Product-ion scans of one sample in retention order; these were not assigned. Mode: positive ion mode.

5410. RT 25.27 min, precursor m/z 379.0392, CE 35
# ++++ above 50% of base peak
310.952
# +++ 20-50%
309.969

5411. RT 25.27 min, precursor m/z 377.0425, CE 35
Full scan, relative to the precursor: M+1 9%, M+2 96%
# ++++ above 50% of base peak
308.961
# +++ 20-50%
307.942

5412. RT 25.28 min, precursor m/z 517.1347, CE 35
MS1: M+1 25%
# ++++ above 50% of base peak
499.023
# + below 5%
163.094

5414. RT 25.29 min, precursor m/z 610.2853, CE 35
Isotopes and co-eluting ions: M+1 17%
# ++++ above 50% of base peak
398.257 449.295
# +++ 20-50%
397.223 448.212 578.148
# ++ 5-20%
195.088 437.281 369.250 366.247 436.245 592.304 365.142 236.149
# + below 5%
196.186 368.151 237.120 435.238 337.266

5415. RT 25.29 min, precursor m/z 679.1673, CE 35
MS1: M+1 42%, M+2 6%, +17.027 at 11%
# ++++ above 50% of base peak
499.144 661.044 319.206
# +++ 20-50%
337.072 598.267 647.184
# ++ 5-20%
646.557 447.150 516.909 325.004 437.264 661.974 660.056 274.215 481.032 588.950 508.436 414.489

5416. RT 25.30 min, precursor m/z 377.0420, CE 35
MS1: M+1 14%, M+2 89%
# ++++ above 50% of base peak
308.973
# +++ 20-50%
308.008

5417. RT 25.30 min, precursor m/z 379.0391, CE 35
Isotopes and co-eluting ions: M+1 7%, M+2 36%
# ++++ above 50% of base peak
310.980
# +++ 20-50%
309.984

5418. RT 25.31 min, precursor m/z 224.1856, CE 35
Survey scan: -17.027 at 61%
# ++++ above 50% of base peak
207.108
# +++ 20-50%
208.041 183.016
# + below 5%
178.183 210.121

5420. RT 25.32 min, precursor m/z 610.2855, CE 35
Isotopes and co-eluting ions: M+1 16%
# ++++ above 50% of base peak
398.316 449.209
# +++ 20-50%
397.201 578.282 448.183
# ++ 5-20%
366.278 195.116 437.122 369.288 365.222 368.237 196.143 236.105 436.147 592.297
# + below 5%
593.239 237.255 192.232

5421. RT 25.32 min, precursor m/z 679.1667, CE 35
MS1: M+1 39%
# ++++ above 50% of base peak
661.041 499.109 647.120
# +++ 20-50%
319.245 517.070 337.097 590.334 597.654
# ++ 5-20%
619.400 618.653 533.007 611.561 451.652 629.416 470.909 301.247 461.282 283.347

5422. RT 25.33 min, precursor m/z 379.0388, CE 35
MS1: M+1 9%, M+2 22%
# ++++ above 50% of base peak
310.929
# +++ 20-50%
309.912

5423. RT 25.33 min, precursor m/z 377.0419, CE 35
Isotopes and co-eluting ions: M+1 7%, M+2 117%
# ++++ above 50% of base peak
309.007
# +++ 20-50%
308.013

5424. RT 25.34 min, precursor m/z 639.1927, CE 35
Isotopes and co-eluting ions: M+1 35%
# ++++ above 50% of base peak
345.139
# ++ 5-20%
506.951
# + below 5%
477.081 621.094 387.093

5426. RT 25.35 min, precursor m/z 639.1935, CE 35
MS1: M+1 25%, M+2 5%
# ++++ above 50% of base peak
345.110
# ++ 5-20%
506.972
# + below 5%
476.855 489.128

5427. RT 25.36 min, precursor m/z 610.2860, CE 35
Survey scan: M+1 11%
# ++++ above 50% of base peak
449.214 398.251
# +++ 20-50%
397.212 448.236 578.163
# ++ 5-20%
437.150 366.284 195.091 369.313 436.187 368.243 365.192 196.151
# + below 5%
592.198 237.286 593.337 561.355 435.281

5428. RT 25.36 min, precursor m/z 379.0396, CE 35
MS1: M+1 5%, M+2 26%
# ++++ above 50% of base peak
310.981
# +++ 20-50%
309.961

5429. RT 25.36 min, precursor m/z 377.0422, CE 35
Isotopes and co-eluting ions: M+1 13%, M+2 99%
# ++++ above 50% of base peak
308.981
# +++ 20-50%
308.002

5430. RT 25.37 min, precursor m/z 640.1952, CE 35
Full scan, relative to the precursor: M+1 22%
# ++++ above 50% of base peak
346.163 345.191
# ++ 5-20%
507.827 613.428 622.177 490.084
# + below 5%
506.975 387.210 476.520 621.123 603.254

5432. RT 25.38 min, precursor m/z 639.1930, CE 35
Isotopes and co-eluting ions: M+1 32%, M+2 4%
# ++++ above 50% of base peak
345.150
# ++ 5-20%
506.932
# + below 5%
489.114 477.016 387.112

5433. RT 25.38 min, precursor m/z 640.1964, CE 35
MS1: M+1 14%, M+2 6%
# ++++ above 50% of base peak
346.169 345.184
# ++ 5-20%
507.979 613.348 489.854
# + below 5%
621.153 506.870 622.240 388.124 472.287 477.763 387.057 477.093

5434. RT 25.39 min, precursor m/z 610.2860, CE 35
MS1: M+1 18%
# ++++ above 50% of base peak
449.233 398.260
# +++ 20-50%
397.267 448.250 578.394
# ++ 5-20%
195.145 366.275 369.205 437.304 436.260 236.162 368.243 196.229 577.774
# + below 5%
592.325 365.156 316.157 237.174

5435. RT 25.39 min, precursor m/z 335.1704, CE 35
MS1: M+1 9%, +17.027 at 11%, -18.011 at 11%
# ++++ above 50% of base peak
317.176 325.988
# ++ 5-20%
323.913 212.821 188.916 280.140 307.222 151.134 263.155 161.047 318.159 299.292 288.910 245.141 179.006 227.280 293.859 261.179

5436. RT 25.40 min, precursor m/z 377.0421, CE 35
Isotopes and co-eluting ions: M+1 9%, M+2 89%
# ++++ above 50% of base peak
308.965
# +++ 20-50%
307.989

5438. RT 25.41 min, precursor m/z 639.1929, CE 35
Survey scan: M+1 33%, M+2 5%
# ++++ above 50% of base peak
345.136
# ++ 5-20%
506.957
# + below 5%
489.156 477.201

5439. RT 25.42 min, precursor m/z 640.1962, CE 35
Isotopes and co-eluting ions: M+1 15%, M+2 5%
# ++++ above 50% of base peak
346.144 345.114
# ++ 5-20%
613.328 508.077 622.438 621.366 490.004 478.129 388.173 548.654
# + below 5%
489.135 460.508 505.118 507.045 608.238 476.690 387.145 313.259

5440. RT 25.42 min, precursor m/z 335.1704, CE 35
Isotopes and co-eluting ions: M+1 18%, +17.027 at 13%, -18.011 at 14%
# ++++ above 50% of base peak
316.960
# +++ 20-50%
328.679 320.236 318.148 289.005 269.910 291.260
# ++ 5-20%
245.299 252.016 305.262 233.775 292.747 263.185 321.153 311.006 277.241 299.088 274.793

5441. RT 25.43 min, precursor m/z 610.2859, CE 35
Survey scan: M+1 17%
# ++++ above 50% of base peak
398.255 449.290
# +++ 20-50%
448.219 397.240 578.367
# ++ 5-20%
195.031 437.206 366.262 369.182 365.146 436.294 236.280 368.174 196.058 592.183 577.741
# + below 5%
593.222 237.161

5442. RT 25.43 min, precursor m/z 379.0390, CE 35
# ++++ above 50% of base peak
310.962
# +++ 20-50%
309.959

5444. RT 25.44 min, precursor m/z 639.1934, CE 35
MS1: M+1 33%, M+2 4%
# ++++ above 50% of base peak
345.116
# ++ 5-20%
506.917
# + below 5%
489.064 476.996

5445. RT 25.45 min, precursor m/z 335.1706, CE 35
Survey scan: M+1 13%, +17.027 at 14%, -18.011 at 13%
# ++++ above 50% of base peak
317.217 321.042
# +++ 20-50%
289.201 307.250 312.336 326.101 251.129 272.242
# ++ 5-20%
260.978 300.234 263.180 298.924 306.374 268.762 164.211 303.000 314.362 292.948

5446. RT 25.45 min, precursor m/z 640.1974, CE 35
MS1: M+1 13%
# ++++ above 50% of base peak
346.134 345.169
# ++ 5-20%
613.301 507.391 508.082 621.148 478.208 622.393
# + below 5%
477.348 489.967 476.727 579.402 603.476

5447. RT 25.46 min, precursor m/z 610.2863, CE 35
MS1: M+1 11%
# ++++ above 50% of base peak
449.210 398.332
# +++ 20-50%
448.180 397.277 578.284
# ++ 5-20%
195.169 437.217 369.175 366.361 436.186 365.312 196.210
# + below 5%
236.134 368.278 592.223 577.633 593.242 237.247

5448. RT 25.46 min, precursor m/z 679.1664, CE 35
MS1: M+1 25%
# ++++ above 50% of base peak
499.118 319.193
# +++ 20-50%
337.053 661.063
# ++ 5-20%
619.156 569.105 283.060 325.077
# + below 5%
388.932 517.325 551.106 647.326 233.004 255.237 301.204

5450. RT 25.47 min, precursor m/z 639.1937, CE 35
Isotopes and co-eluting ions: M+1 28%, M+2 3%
# ++++ above 50% of base peak
345.116
# ++ 5-20%
506.788
# + below 5%
489.012 621.331 477.397 476.697 411.271

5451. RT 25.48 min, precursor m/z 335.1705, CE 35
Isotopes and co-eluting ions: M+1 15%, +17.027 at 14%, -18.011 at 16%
# ++++ above 50% of base peak
289.194 326.210 321.187
# +++ 20-50%
317.280 261.200 245.910 293.150 290.903 319.971 248.921 322.248 264.969 159.188 307.678 312.315
# ++ 5-20%
314.237 300.027 298.899

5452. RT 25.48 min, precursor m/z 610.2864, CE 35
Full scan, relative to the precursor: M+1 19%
# ++++ above 50% of base peak
449.238 398.306 397.234
# +++ 20-50%
448.229 578.193
# ++ 5-20%
195.061 437.258 366.201 369.194 365.234 368.190 236.193 196.125 436.228
# + below 5%
593.336 592.225 435.348 237.276

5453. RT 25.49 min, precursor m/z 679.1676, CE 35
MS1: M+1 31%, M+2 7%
# ++++ above 50% of base peak
499.091 319.118 337.097
# +++ 20-50%
661.056
# ++ 5-20%
283.122 619.173 325.095 569.143
# + below 5%
516.892 301.158 233.039 439.144 481.035 379.132 550.982 389.152 343.002

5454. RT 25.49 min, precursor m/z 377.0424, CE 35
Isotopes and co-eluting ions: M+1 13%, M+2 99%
# ++++ above 50% of base peak
308.962
# +++ 20-50%
307.985

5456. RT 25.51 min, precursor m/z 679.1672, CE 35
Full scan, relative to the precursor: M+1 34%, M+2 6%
# ++++ above 50% of base peak
499.104 319.089 337.192
# +++ 20-50%
661.071
# ++ 5-20%
619.067 283.159 325.215
# + below 5%
569.112 439.240 481.088 517.083 389.175 233.009 551.039 301.161 342.821 361.218

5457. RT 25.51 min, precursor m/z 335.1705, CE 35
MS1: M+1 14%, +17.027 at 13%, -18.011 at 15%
# ++++ above 50% of base peak
317.131
# +++ 20-50%
289.229 319.953 263.179 281.950 214.036 307.156 325.697
# ++ 5-20%
326.360 143.064 318.981 240.846 317.975 293.135 259.254 209.072 306.135 291.967

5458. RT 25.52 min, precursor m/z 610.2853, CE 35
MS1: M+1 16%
# ++++ above 50% of base peak
398.235 449.310
# +++ 20-50%
397.204 448.204 578.217
# ++ 5-20%
195.052 437.142 369.254 366.303 196.079 236.151 592.229 368.213 436.154
# + below 5%
237.245 593.269 174.177 365.339

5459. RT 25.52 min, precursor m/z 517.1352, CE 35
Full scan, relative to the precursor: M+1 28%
# ++++ above 50% of base peak
499.025
# ++ 5-20%
354.958 163.127
# + below 5%
325.164 337.188

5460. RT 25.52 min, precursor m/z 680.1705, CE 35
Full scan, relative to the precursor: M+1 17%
# ++++ above 50% of base peak
500.145 319.135 320.227
# +++ 20-50%
499.069 337.077 338.164 662.276
# ++ 5-20%
620.207 661.671 284.194 570.132 325.059 283.161 326.005 518.232
# + below 5%
665.945 302.267 551.960

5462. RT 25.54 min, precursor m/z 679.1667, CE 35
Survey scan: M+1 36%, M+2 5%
# ++++ above 50% of base peak
499.182 319.122 337.102
# ++ 5-20%
661.067 619.201 283.104 325.189 439.174 569.113
# + below 5%
301.131 481.056 517.081 342.909 389.242

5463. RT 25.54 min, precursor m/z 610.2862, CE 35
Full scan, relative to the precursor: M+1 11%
# ++++ above 50% of base peak
449.169 398.213
# +++ 20-50%
448.192 397.220 578.295
# ++ 5-20%
366.295 195.095 437.205 236.102 436.320 365.220 369.286 592.224 196.185
# + below 5%
435.299 593.294 577.600 368.249

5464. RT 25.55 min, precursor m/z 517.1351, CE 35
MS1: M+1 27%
# ++++ above 50% of base peak
499.090
# ++ 5-20%
355.005 163.036
# + below 5%
325.021 337.202 217.099

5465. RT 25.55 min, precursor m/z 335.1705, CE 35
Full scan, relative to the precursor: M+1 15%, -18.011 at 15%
# ++++ above 50% of base peak
317.215 292.163
# +++ 20-50%
307.355 315.272 123.136 291.205 289.128 253.231 232.921 206.055 298.257 200.163 305.190
# ++ 5-20%
318.113 261.111 173.172 151.096 319.906

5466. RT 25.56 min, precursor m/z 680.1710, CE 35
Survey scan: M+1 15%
# ++++ above 50% of base peak
500.187 319.086
# +++ 20-50%
320.100 499.176 338.202 337.063 662.039
# ++ 5-20%
620.082 283.180 284.104 570.201 440.161 517.989
# + below 5%
343.978 325.140 233.195 551.951 526.235

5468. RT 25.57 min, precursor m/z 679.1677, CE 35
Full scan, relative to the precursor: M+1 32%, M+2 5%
# ++++ above 50% of base peak
499.112 319.056 337.096
# ++ 5-20%
661.093 283.175 325.227 619.299 569.141
# + below 5%
517.139 233.049 439.146 389.179 301.103 342.956 481.027

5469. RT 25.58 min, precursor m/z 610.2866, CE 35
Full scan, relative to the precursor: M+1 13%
# ++++ above 50% of base peak
449.207 398.259
# +++ 20-50%
448.227 397.262 578.358
# ++ 5-20%
195.191 366.225 437.241 369.326 436.292 236.172 196.198 365.239
# + below 5%
592.329 593.285 368.307 237.240 435.146

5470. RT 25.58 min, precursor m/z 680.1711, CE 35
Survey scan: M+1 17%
# ++++ above 50% of base peak
500.112 337.097 319.110
# +++ 20-50%
320.166 499.081 661.978 338.110
# ++ 5-20%
620.164 283.149 326.064 518.201 570.136
# + below 5%
325.181 284.025 636.224 343.108 232.934 517.313

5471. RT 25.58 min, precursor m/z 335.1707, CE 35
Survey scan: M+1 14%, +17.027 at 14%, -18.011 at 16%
# ++++ above 50% of base peak
289.153 316.714 326.324
# +++ 20-50%
280.228 302.907 261.291 299.023 211.202 240.856 307.189
# ++ 5-20%
257.052 306.298 325.660 253.038 129.152 298.351 291.169 271.048

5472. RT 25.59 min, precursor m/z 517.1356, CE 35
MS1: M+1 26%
# ++++ above 50% of base peak
499.025
# ++ 5-20%
355.040 163.138 485.146
# + below 5%
325.021

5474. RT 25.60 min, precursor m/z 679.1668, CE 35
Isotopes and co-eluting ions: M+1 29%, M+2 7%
# ++++ above 50% of base peak
499.188 319.125
# +++ 20-50%
337.192 661.188
# ++ 5-20%
618.996 283.135 516.974 569.129 647.271
# + below 5%
301.242 439.210 342.878 550.915 325.269 389.072

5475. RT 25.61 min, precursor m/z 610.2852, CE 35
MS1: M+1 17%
# ++++ above 50% of base peak
449.195 398.216
# +++ 20-50%
397.208 448.225 578.301
# ++ 5-20%
195.038 366.228 437.210 369.270 436.287 365.260 236.185 368.261 196.126
# + below 5%
592.205 237.233 593.290 174.180

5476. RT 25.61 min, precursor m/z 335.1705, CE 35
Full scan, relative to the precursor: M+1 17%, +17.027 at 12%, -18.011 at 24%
# ++++ above 50% of base peak
316.656 317.355 289.060 261.213 318.312
# +++ 20-50%
245.276 320.121 329.049 218.827 299.338 178.818 294.300 291.250
# ++ 5-20%
217.108 277.050 302.856 173.017 263.101

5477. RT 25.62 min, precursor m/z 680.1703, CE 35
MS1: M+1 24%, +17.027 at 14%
# ++++ above 50% of base peak
500.137 319.032
# +++ 20-50%
320.188 499.200 661.795 619.829 337.090 338.239 662.404
# ++ 5-20%
518.025 284.127 648.209 570.108 552.237 623.382 325.838
# + below 5%
440.030 625.563

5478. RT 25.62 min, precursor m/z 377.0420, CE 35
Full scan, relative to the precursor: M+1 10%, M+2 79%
# ++++ above 50% of base peak
308.998
# +++ 20-50%
308.008

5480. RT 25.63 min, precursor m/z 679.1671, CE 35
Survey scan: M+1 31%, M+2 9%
# ++++ above 50% of base peak
499.044 319.182 337.081
# +++ 20-50%
660.988
# ++ 5-20%
647.074 517.096 619.230 325.154 569.115 551.075 525.112
# + below 5%
439.019 283.018 301.027 603.263 629.035 457.114 514.180

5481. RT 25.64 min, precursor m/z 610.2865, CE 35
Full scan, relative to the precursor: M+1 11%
# ++++ above 50% of base peak
398.260 449.220
# +++ 20-50%
448.227 397.308 578.305
# ++ 5-20%
195.108 437.291 366.281 369.151 236.115 436.205 593.286 196.078 368.182
# + below 5%
237.147 365.368 577.554 592.146

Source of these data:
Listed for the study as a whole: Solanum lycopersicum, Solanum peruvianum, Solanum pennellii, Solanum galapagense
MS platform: LTQ-FT (Thermo Fisher Scientific)
This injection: organism: Solanum pennellii; cultivar: LA0716; tissue: fruit
Study: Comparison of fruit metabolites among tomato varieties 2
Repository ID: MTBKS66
